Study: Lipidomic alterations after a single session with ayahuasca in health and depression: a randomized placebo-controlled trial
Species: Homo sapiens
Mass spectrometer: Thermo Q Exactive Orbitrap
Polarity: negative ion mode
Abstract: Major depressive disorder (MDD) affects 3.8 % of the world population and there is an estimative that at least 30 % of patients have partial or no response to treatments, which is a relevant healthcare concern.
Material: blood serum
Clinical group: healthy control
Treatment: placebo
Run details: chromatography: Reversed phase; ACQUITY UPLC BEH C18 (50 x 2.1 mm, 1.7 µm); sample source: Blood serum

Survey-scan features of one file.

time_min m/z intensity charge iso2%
12.04 245.1395 2.8e5 - -
12.04 351.2520 2.2e5 - -
12.04 339.2169 2.1e5 - -
12.04 201.1498 1.7e5 - -
12.05 239.1290 4.5e5 - -
12.05 341.2697 3.5e5 - -
12.05 489.1913 3.3e5 - -
12.05 343.2124 2.8e5 - -
12.05 283.2282 2.8e5 - -
12.05 241.0715 2.7e5 - -
12.05 495.4421 2.4e5 - -
12.05 282.2522 2.3e5 - -
12.05 668.6029 2.2e5 - -
12.05 381.1320 1.8e5 - -
12.05 341.2065 1.6e5 - -
12.05 419.2400 1.5e5 - -
12.06 325.3113 4.8e5 - -
12.06 285.2709 4.3e5 - -
12.06 507.4780 3.9e5 - -
12.06 399.2027 3.2e5 - -
12.06 473.2390 3.0e5 - -
12.06 438.1980 2.0e5 - -
12.06 329.1971 1.7e5 - -
12.07 241.1809 3.8e5 - -
12.07 457.2450 3.5e5 - -
12.07 172.1425 3.5e5 - -
12.07 391.1977 3.1e5 - -
12.07 385.2233 2.7e5 - -
12.07 357.1558 2.5e5 - -
12.07 499.2915 1.8e5 - -
12.08 371.1714 3.9e5 - -
12.08 311.1270 3.3e5 - -
12.08 687.5722 2.8e5 - -
12.08 247.1186 2.7e5 - -
12.08 125.0432 2.6e5 - -
12.08 131.0713 2.1e5 - -
12.08 297.1707 2.0e5 - -
12.08 353.3423 1.9e5 - -
12.10 464.0154 2.0e5 - -
12.11 227.1290 4.2e5 - -
12.11 415.1974 3.9e5 - -
12.11 355.2855 3.5e5 - -
12.11 367.2853 3.3e5 - -
12.11 280.9787 2.8e5 - -
12.11 317.1242 2.5e5 - -
12.11 214.1896 2.0e5 - -
12.11 314.1688 1.9e5 - -
12.12 287.1502 3.7e5 - -
12.12 333.1920 3.2e5 - -
12.12 377.1822 2.2e5 - -
12.13 347.1712 4.5e5 - -
12.13 417.2495 3.7e5 - -
12.13 313.1296 3.7e5 - -
12.13 389.2903 2.5e5 - -
12.13 203.0927 2.2e5 - -
12.13 511.3305 1.6e5 - -
12.14 214.1087 2.3e5 - -
12.14 425.3639 2.3e5 - -
12.14 227.0538 2.3e5 - -
12.14 167.0714 1.9e5 - -
12.16 110.9758 2.5e5 - -
12.16 287.0448 2.1e5 - -
12.16 228.0410 1.9e5 - -
12.17 301.1295 3.8e5 - -
12.17 294.1793 3.4e5 - -
12.17 197.0820 2.8e5 - -
12.17 491.2480 2.4e5 - -
12.17 353.0137 2.2e5 - -
12.17 277.1297 1.8e5 - -
12.18 345.1920 4.3e5 - -
12.18 345.2283 4.1e5 - -
12.18 375.2389 3.6e5 - -
12.18 392.1564 2.4e5 - -
12.18 397.1999 2.2e5 - -
12.18 536.2721 2.1e5 - -
12.18 325.1655 2.0e5 - -
12.18 293.0801 1.9e5 - -
12.18 206.1550 1.9e5 - -
12.18 371.2438 1.9e5 - -
12.19 301.2021 3.4e5 - -
12.19 355.1763 3.1e5 - -
12.19 231.1238 2.9e5 - -
12.19 141.0225 2.6e5 - -
12.19 327.2178 2.5e5 - -
12.19 145.0870 2.3e5 - -
12.19 478.2293 2.3e5 - -
12.19 469.0292 2.3e5 - -
12.19 360.0171 2.2e5 - -
12.19 126.9051 2.1e5 - -
12.20 257.2124 3.5e5 - -
12.20 299.2229 3.5e5 - -
12.20 379.1977 3.1e5 - -
12.20 443.0456 2.2e5 - -
12.20 341.3062 2.2e5 - -
12.22 473.2763 3.9e5 - -
12.22 453.3951 3.2e5 - -
12.22 425.3274 2.9e5 - -
12.22 101.0608 2.3e5 - -
12.22 509.4210 1.9e5 - -
12.23 299.1865 4.7e5 - -
12.23 168.0302 3.0e5 - -
12.23 187.0612 2.5e5 - -
12.23 261.1708 2.4e5 - -
12.23 381.1320 2.0e5 - -
12.23 537.4888 1.9e5 - -
12.23 299.1135 1.7e5 - -
12.24 445.2442 4.7e5 - -
12.24 487.2908 2.7e5 - -
12.24 443.2285 2.7e5 - -
12.24 475.1748 2.5e5 - -
12.24 355.2126 2.2e5 - -
12.24 287.9945 2.2e5 - -
12.24 459.2237 2.1e5 - -
12.24 371.2801 2.0e5 - -
12.24 245.1759 1.9e5 - -
12.24 264.1606 1.8e5 - -
12.24 369.2644 1.8e5 - -
12.24 438.1979 1.8e5 - -
12.24 461.3120 1.8e5 - -
12.24 197.1185 1.7e5 - -
12.25 317.1969 4.6e5 - -
12.25 261.1345 3.1e5 - -
12.25 343.1399 2.9e5 - -
12.25 117.0558 2.4e5 - -
12.25 144.1111 1.9e5 - -
12.25 111.0452 1.8e5 - -
12.26 187.0976 3.9e5 - -
12.26 271.1917 3.7e5 - -
12.26 266.1515 3.3e5 - -
12.26 297.1348 2.4e5 - -
12.26 277.1294 2.3e5 - -
12.26 395.1840 2.2e5 - -
12.26 477.2339 2.0e5 - -
12.26 399.2754 1.7e5 - -
12.28 394.1735 3.4e5 - -
12.28 279.1638 2.6e5 - -
12.28 347.2076 2.3e5 - -
12.28 515.3226 2.2e5 - -
12.28 153.0227 1.8e5 - -
12.28 670.5736 1.8e5 - -
12.29 184.0979 3.6e5 - -
12.29 319.1764 3.5e5 - -
12.29 309.2052 3.2e5 - -
12.29 253.1437 2.8e5 - -
12.29 313.2750 2.8e5 - -
12.29 431.2650 2.7e5 - -
12.29 159.1026 2.5e5 - -
12.29 385.2597 2.4e5 - -
12.29 394.2704 2.2e5 - -
12.29 295.1537 1.9e5 - -
12.29 415.2700 1.9e5 - -
12.30 187.1340 4.1e5 - -
12.30 429.2494 3.5e5 - -
12.30 183.1026 3.3e5 - -
12.30 203.0299 2.6e5 - -
12.30 531.3177 2.5e5 - -
12.30 517.2651 2.0e5 - -
12.30 280.9788 1.8e5 - -
12.31 165.0669 2.3e5 - -
12.31 423.4209 2.1e5 - -
12.31 450.1982 2.0e5 - -
12.32 297.1705 2.2e5 - -
12.34 523.2560 3.1e5 - -
12.34 171.0664 3.0e5 - -
12.34 485.3088 2.7e5 - -
12.34 509.2520 2.1e5 - -
12.34 424.3879 2.0e5 - -
12.34 317.1242 1.8e5 - -
12.35 471.2597 2.1e5 - -
12.35 172.1060 2.0e5 - -
12.35 431.1920 1.6e5 - -
12.36 173.1183 4.5e5 - -
12.36 436.1825 2.8e5 - -
12.36 549.5252 2.4e5 - -
12.36 489.1914 2.2e5 - -
12.36 131.0713 2.1e5 - -
12.36 341.2066 2.0e5 - -
12.36 392.1563 2.0e5 - -
12.36 282.2522 1.9e5 - -
12.36 409.4050 1.9e5 - -
12.36 126.0924 1.6e5 - -
12.37 313.2386 3.7e5 - -
12.37 385.1875 3.1e5 - -
12.37 313.1749 2.9e5 - -
12.37 255.1604 2.8e5 - -
12.37 509.3545 2.8e5 - -
12.37 311.1500 2.6e5 - -
12.37 231.1238 2.6e5 - -
12.37 243.1965 2.3e5 - -
12.37 469.0291 2.2e5 - -
12.37 494.2242 2.1e5 - -
12.37 353.3061 2.1e5 - -
12.37 281.1745 2.1e5 - -
12.37 427.3063 1.9e5 - -
12.37 491.2496 1.8e5 - -
12.38 409.1635 4.1e5 - -
12.38 403.2703 4.1e5 - -
12.38 473.2809 3.7e5 - -
12.38 395.1838 2.9e5 - -
12.38 283.1186 2.7e5 - -
12.38 437.1950 2.2e5 - -
12.38 467.3740 2.0e5 - -
12.38 195.1027 1.8e5 - -
12.38 325.1646 1.8e5 - -
12.38 211.0589 1.8e5 - -
12.40 391.1976 2.9e5 - -
12.40 302.9991 2.3e5 - -
12.40 371.2802 2.2e5 - -
12.40 465.9866 1.9e5 - -
12.40 343.2488 1.8e5 - -
12.41 291.1451 2.7e5 - -
12.41 383.3167 2.2e5 - -
12.41 381.2046 2.1e5 - -
12.41 280.9787 1.7e5 - -
12.42 309.1736 3.7e5 - -
12.42 547.3120 2.7e5 - -
12.42 477.2702 2.5e5 - -
12.42 380.1576 2.2e5 - -
12.42 517.3012 2.2e5 - -
12.42 387.2390 2.2e5 - -
12.42 267.1240 2.1e5 - -
12.42 445.2078 2.1e5 - -
12.42 329.1972 2.1e5 - -
12.42 495.2244 1.8e5 - -
12.42 245.1760 1.8e5 - -
12.42 425.2761 1.7e5 - -
12.42 481.2217 1.5e5 - -
12.43 241.0716 2.9e5 - -
12.43 287.2229 2.1e5 - -
12.43 415.2704 1.6e5 - -
12.45 112.0768 2.8e5 - -
12.45 621.0011 2.8e5 - -
12.45 343.1398 2.1e5 - -
12.45 389.2903 2.1e5 - -
12.45 381.1324 2.1e5 - -
12.45 351.1578 1.7e5 - -
12.46 303.1815 3.6e5 - -
12.46 255.0877 2.8e5 - -
12.46 203.0927 2.5e5 - -
12.46 483.1735 2.3e5 - -
12.46 323.1266 2.2e5 - -
12.46 465.2259 2.0e5 - -
12.46 537.4883 1.8e5 - -
12.46 170.9113 1.7e5 - -
12.47 340.2937 2.4e5 - -
12.47 352.2129 2.3e5 - -
12.47 127.0401 2.3e5 - -
12.47 357.1558 2.2e5 - -
12.47 194.9887 2.1e5 - -
12.47 549.5249 2.1e5 - -
12.47 201.1497 2.0e5 - -
12.47 186.0311 1.9e5 - -
12.47 351.2521 1.9e5 - -
12.47 484.3126 1.8e5 - -
12.48 457.2809 2.3e5 - -
12.48 452.2141 2.1e5 - -
12.48 297.1706 2.0e5 - -
12.48 501.3069 2.0e5 - -
12.48 523.0210 1.9e5 - -
12.48 431.2651 1.8e5 - -
12.48 358.9619 1.8e5 - -
12.49 213.0156 3.2e5 - -
12.49 425.1950 2.2e5 - -
12.50 313.2748 2.3e5 - -
12.50 397.1617 2.3e5 - -
12.50 475.2909 2.2e5 - -
12.50 135.0452 2.1e5 - -
12.50 431.1918 1.4e5 - -
12.52 343.0371 3.0e5 - -
12.52 320.1100 2.8e5 - -
12.52 353.1735 2.6e5 - -
12.52 259.0825 2.4e5 - -
12.52 509.2522 2.4e5 - -
12.52 257.2397 2.2e5 - -
12.52 353.3061 2.2e5 - -
12.52 323.1689 2.0e5 - -
12.52 287.0446 2.0e5 - -
12.52 347.2077 2.0e5 - -
12.52 317.0371 1.9e5 - -
12.52 353.2158 1.7e5 - -
12.52 257.0520 1.4e5 - -
12.53 207.0663 2.3e5 - -
12.53 131.0714 2.1e5 - -
12.53 394.2704 1.7e5 - -
12.54 198.1136 3.3e5 - -
12.54 469.1578 2.2e5 - -
12.54 422.2049 2.2e5 - -
12.54 141.0226 2.2e5 - -
12.54 341.1604 2.1e5 - -
12.54 287.9944 2.1e5 - -
12.54 297.1345 2.0e5 - -
12.54 531.3170 1.9e5 - -
12.54 137.0608 1.8e5 - -
12.54 395.1665 1.7e5 - -
12.54 439.3791 1.5e5 - -
12.55 337.2056 2.4e5 - -
12.55 409.3320 2.1e5 - -
12.55 277.1294 1.7e5 - -
12.55 369.2645 1.5e5 - -
12.57 389.2184 4.3e5 - -
12.57 197.0821 2.7e5 - -
12.57 317.1241 2.4e5 - -
12.57 315.2542 2.2e5 - -
12.57 291.1452 1.8e5 - -
12.58 216.9945 1.7e5 - -
12.58 216.9889 1.3e5 - -
12.59 327.2179 2.3e5 - -
12.60 209.9689 4.4e5 - -
12.60 129.0306 2.0e5 - -
12.60 144.1112 1.9e5 - -
12.60 341.3062 1.8e5 - -
12.60 323.0905 1.8e5 - -
12.60 229.0381 1.5e5 - -
12.60 591.5714 1.4e5 - -
12.61 360.0168 2.7e5 - -
12.61 125.0608 1.6e5 - -
12.61 282.9809 1.3e5 - -
12.63 194.9887 2.2e5 - -
12.63 489.1909 2.1e5 - -
12.63 275.1138 1.6e5 - -
12.64 327.1907 3.7e5 - -
12.64 280.9790 1.8e5 - -
12.65 517.3013 2.3e5 - -
12.65 494.2242 2.1e5 - -
12.65 421.1639 1.9e5 - -
12.65 413.3273 1.9e5 - -
12.65 381.1323 1.8e5 - -
12.66 320.1099 2.3e5 - -
12.66 383.3168 2.0e5 - -
12.66 137.0608 2.0e5 - -
12.66 357.1559 2.0e5 - -
12.66 385.2234 1.9e5 - -
12.66 475.1745 1.7e5 - -
12.67 313.2751 2.0e5 - -
12.69 687.5725 4.6e5 - -
12.69 133.9918 3.4e5 - -
12.69 450.1980 3.3e5 - -
12.69 478.2295 3.0e5 - -
12.69 424.1798 2.3e5 - -
12.69 253.0849 2.2e5 - -
12.69 670.5738 2.1e5 - -
12.69 214.1088 1.9e5 - -
12.69 369.1915 1.9e5 - -
12.69 425.2759 1.9e5 - -
12.69 126.0924 1.9e5 - -
12.69 259.0824 1.7e5 - -
12.69 261.1707 1.6e5 - -
12.69 165.0669 1.6e5 - -
12.69 424.3881 1.5e5 - -
12.70 487.2546 2.8e5 - -
12.70 477.2708 2.6e5 - -
12.70 369.1684 2.1e5 - -
12.70 395.1478 2.0e5 - -
12.70 525.2468 1.8e5 - -
12.70 389.2905 1.7e5 - -
12.71 139.0765 2.3e5 - -
12.71 411.1626 1.9e5 - -
12.71 277.1294 1.9e5 - -
12.71 385.2596 1.8e5 - -
12.71 355.2128 1.7e5 - -
12.71 111.0451 1.5e5 - -
12.72 401.2543 2.2e5 - -
12.72 464.2136 2.1e5 - -
12.74 531.2812 2.1e5 - -
12.74 452.2140 1.9e5 - -
12.74 361.0122 1.7e5 - -
12.74 325.1058 1.7e5 - -
12.74 282.2522 1.7e5 - -
12.74 387.2389 1.5e5 - -
12.74 328.1841 1.5e5 - -
12.74 408.1512 1.3e5 - -
12.75 392.1565 2.4e5 - -
12.75 126.9051 2.4e5 - -
12.75 129.0306 1.9e5 - -
12.75 186.0312 1.7e5 - -
12.75 421.1636 1.5e5 - -
12.75 248.5818 1.5e5 - -
12.76 397.1998 2.0e5 - -
12.76 465.9869 2.0e5 - -
12.76 438.1981 2.0e5 - -
12.76 168.0303 1.9e5 - -
12.76 195.1028 1.7e5 - -
12.76 339.1218 1.6e5 - -
12.76 397.2449 1.6e5 - -
12.76 172.9579 1.5e5 - -
12.77 321.1112 2.7e5 - -
12.77 391.1978 2.3e5 - -
12.77 141.0113 2.3e5 - -
12.77 377.2182 2.2e5 - -
12.77 295.1314 2.1e5 - -
12.77 283.1187 2.0e5 - -
12.77 269.1032 1.7e5 - -
12.77 359.2440 1.6e5 - -
12.79 297.1350 2.2e5 - -
12.79 341.1604 2.1e5 - -
12.79 125.0972 1.8e5 - -
12.80 241.0720 2.6e5 - -
12.80 217.0139 2.5e5 - -
12.80 367.1345 1.7e5 - -
12.81 214.1531 2.1e5 - -
